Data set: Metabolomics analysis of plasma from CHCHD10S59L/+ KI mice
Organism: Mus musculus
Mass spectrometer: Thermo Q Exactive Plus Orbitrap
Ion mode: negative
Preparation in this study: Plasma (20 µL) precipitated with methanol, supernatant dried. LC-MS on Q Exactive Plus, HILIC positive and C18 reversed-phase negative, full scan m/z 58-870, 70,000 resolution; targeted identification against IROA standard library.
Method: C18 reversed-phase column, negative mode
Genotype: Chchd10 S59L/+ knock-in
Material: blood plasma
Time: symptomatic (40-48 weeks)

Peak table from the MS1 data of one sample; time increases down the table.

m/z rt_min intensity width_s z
440.026 0.91 2.3e5 1 -
452.050 0.91 2.2e5 1 -
100.925 0.91 2.1e5 5 -
270.901 0.91 1.9e5 1 -
371.948 0.91 1.9e5 2 -
418.852 0.91 1.8e5 1 -
100.932 0.91 1.8e5 2 -
259.940 0.91 1.7e5 2 -
465.878 0.91 1.7e5 1 -
312.995 0.91 1.6e5 2 -
319.055 0.91 1.6e5 1 -
262.987 0.91 1.0e6 1 -
217.083 0.91 1.0e6 2 1
235.926 0.91 9.7e5 2 -
132.922 0.91 9.6e5 3 -
330.880 0.91 9.3e5 2 -
352.862 0.91 7.8e5 1 -
169.954 0.91 7.3e5 1 -
336.888 0.91 6.8e5 1 -
178.884 0.91 6.6e5 2 -
331.055 0.91 6.5e5 2 -
223.046 0.91 6.0e5 2 -
197.895 0.91 5.9e5 2 -
98.973 0.91 5.7e5 2 -
317.009 0.91 5.4e5 1 -
209.030 0.91 5.2e5 1 -
412.967 0.91 5.0e5 1 -
158.925 0.91 4.9e5 2 -
383.101 0.91 4.9e5 1 -
182.012 0.91 4.9e5 2 -
247.858 0.91 4.8e5 1 -
149.008 0.91 4.3e5 1 -
176.056 0.91 4.2e5 2 -
231.955 0.91 4.0e5 3 -
292.924 0.91 3.9e5 1 -
202.996 0.91 3.8e5 1 -
537.064 0.91 3.7e5 2 -
443.812 0.91 3.6e5 1 -
224.978 0.91 3.6e5 2 -
133.013 0.91 3.6e5 1 -
450.839 0.91 3.5e5 1 -
307.984 0.91 3.4e5 1 -
294.977 0.91 3.3e5 1 -
500.855 0.91 3.3e5 1 -
412.883 0.91 3.1e5 1 -
349.995 0.91 3.1e5 1 -
236.887 0.91 3.0e5 2 -
261.038 0.91 2.9e5 1 -
231.062 0.91 2.6e5 2 -
434.865 0.91 2.6e5 1 -
380.006 0.91 2.6e5 1 -
183.886 0.91 2.5e5 2 -
428.858 0.91 2.5e5 1 -
191.019 0.91 2.4e5 2 -
319.985 0.91 2.3e5 3 -
187.965 0.91 2.3e5 3 -
349.966 0.91 2.1e5 1 -
305.969 0.91 2.1e5 1 -
441.035 0.91 2.0e5 1 -
234.901 0.91 1.8e5 1 -
516.829 0.91 1.8e5 2 -
302.993 0.92 5.0e5 1 -
220.040 0.92 3.4e5 2 -
313.950 0.92 3.4e5 1 -
333.004 0.92 2.7e5 2 -
316.854 0.92 2.7e5 2 -
258.057 0.92 1.6e5 4 -
231.863 0.92 6.1e5 1 -
267.945 0.92 4.8e5 1 -
102.956 0.92 4.2e5 1 -
225.897 0.92 4.0e5 2 -
256.060 0.92 3.8e5 3 -
353.037 0.92 3.7e5 3 -
378.982 0.92 3.5e5 2 -
197.902 0.92 2.6e5 1 -
369.011 0.92 2.6e5 3 -
233.860 0.92 2.5e5 1 -
497.045 0.92 2.5e5 1 -
601.139 0.92 2.3e5 2 -
394.956 0.92 2.2e5 1 -
358.948 0.92 2.2e5 3 -
331.995 0.92 2.1e5 1 -
318.896 0.92 2.1e5 1 -
290.862 0.92 1.8e5 3 -
223.926 0.92 1.6e5 1 -
323.027 0.92 1.5e5 2 -
303.921 0.92 1.0e6 1 -
156.924 0.92 9.4e5 3 -
305.918 0.92 8.0e5 2 -
292.073 0.92 6.9e5 2 -
256.895 0.92 6.4e5 2 -
172.899 0.92 4.8e5 3 -
316.981 0.92 4.5e5 1 -
241.793 0.92 3.6e5 2 -
231.027 0.92 2.7e5 4 -
341.895 0.92 2.6e5 2 -
136.917 0.92 2.4e5 1 -
289.924 0.92 2.2e5 1 -
453.017 0.92 2.0e5 1 -
451.017 0.92 1.9e5 2 -
513.124 0.92 1.7e5 2 -
212.886 0.92 1.6e5 2 -
123.901 0.92 1.5e5 1 -
259.895 0.92 1.5e5 3 -
189.988 0.93 4.1e5 2 -
228.965 0.93 3.6e5 3 -
255.060 0.93 3.6e5 3 -
332.955 0.93 3.1e5 4 -
112.895 0.93 2.7e5 5 -
271.034 0.93 2.7e5 2 -
289.033 0.93 2.3e5 4 -
339.898 0.93 2.3e5 2 -
205.962 0.93 1.8e5 2 -
295.872 0.93 1.7e5 4 -
197.883 0.93 1.6e5 5 -
162.977 0.93 1.5e5 2 -
491.080 0.93 3.7e5 1 -
187.873 0.93 3.3e5 2 -
294.070 0.93 2.3e5 2 -
352.949 0.93 1.8e5 2 -
293.993 0.93 1.7e5 3 -
178.063 0.93 1.7e5 3 -
219.862 0.93 1.6e5 3 -
386.062 0.93 1.6e5 1 -
377.906 0.94 9.7e5 2 -
341.929 0.94 8.0e5 2 -
216.064 0.94 7.1e5 2 -
431.143 0.94 5.8e5 2 -
310.982 0.94 5.7e5 2 -
701.192 0.94 5.3e5 2 1
289.000 0.94 4.8e5 2 -
557.184 0.94 4.3e5 1 -
539.139 0.94 4.0e5 2 -
273.026 0.94 3.9e5 2 -
336.975 0.94 3.2e5 2 -
379.903 0.94 3.0e5 2 -
326.956 0.94 3.0e5 2 -
344.938 0.94 2.9e5 2 -
306.964 0.94 2.6e5 2 -
397.891 0.94 2.5e5 1 -
322.045 0.94 2.5e5 2 -
308.961 0.94 2.1e5 1 -
349.961 0.94 2.1e5 2 -
399.888 0.94 1.9e5 1 -
143.082 0.94 1.9e5 3 -
290.998 0.94 1.8e5 1 -
289.070 0.94 1.7e5 2 -
379.925 0.94 1.6e5 1 -
385.137 0.94 1.5e5 2 -
295.006 0.94 6.7e5 3 -
372.983 0.94 5.1e5 2 -
567.075 0.94 3.1e5 2 -
357.009 0.94 3.0e5 2 -
243.791 0.94 2.1e5 2 -
342.941 0.94 2.0e5 2 -
388.957 0.94 1.9e5 2 -
413.865 0.94 1.8e5 1 -
433.003 0.95 8.8e5 1 -
448.978 0.95 7.0e5 1 -
437.910 0.95 4.0e5 1 -
470.959 0.95 2.6e5 2 -
401.933 0.95 2.4e5 2 -
387.081 0.95 2.2e5 3 -
240.099 0.95 2.2e5 4 -
439.907 0.95 2.1e5 2 -
551.102 0.95 2.0e5 2 -
390.734 0.95 1.9e5 1 -
763.193 0.95 1.8e5 2 -
404.941 0.95 1.5e5 1 -
314.906 0.95 8.6e5 2 -
270.932 0.95 7.8e5 1 -
261.806 0.95 7.7e5 2 -
321.809 0.95 7.0e5 2 -
268.984 0.95 6.7e5 2 -
260.026 0.95 6.5e5 4 -
330.880 0.95 6.1e5 1 -
198.917 0.95 5.8e5 1 -
188.865 0.95 5.5e5 2 -
159.077 0.95 4.5e5 2 -
381.812 0.95 3.7e5 2 -
292.924 0.95 3.6e5 1 -
158.924 0.95 3.6e5 2 -
197.895 0.95 3.4e5 1 -
261.027 0.95 3.1e5 4 -
290.966 0.95 3.0e5 2 -
190.862 0.95 2.8e5 1 -
225.828 0.95 2.7e5 3 -
219.839 0.95 2.4e5 3 -
168.990 0.95 1.8e5 3 -
234.820 0.95 1.7e5 3 -
388.943 0.95 1.6e5 1 -
291.956 0.95 1.5e5 3 -
374.972 0.95 1.5e5 2 -
297.869 0.95 1.5e5 2 -
176.056 0.96 3.0e5 2 -
301.045 0.96 1.9e5 2 -
331.848 0.96 1.9e5 4 -
102.018 0.96 5.3e5 5 -
96.921 0.96 4.2e5 5 -
247.094 0.96 2.6e5 3 -
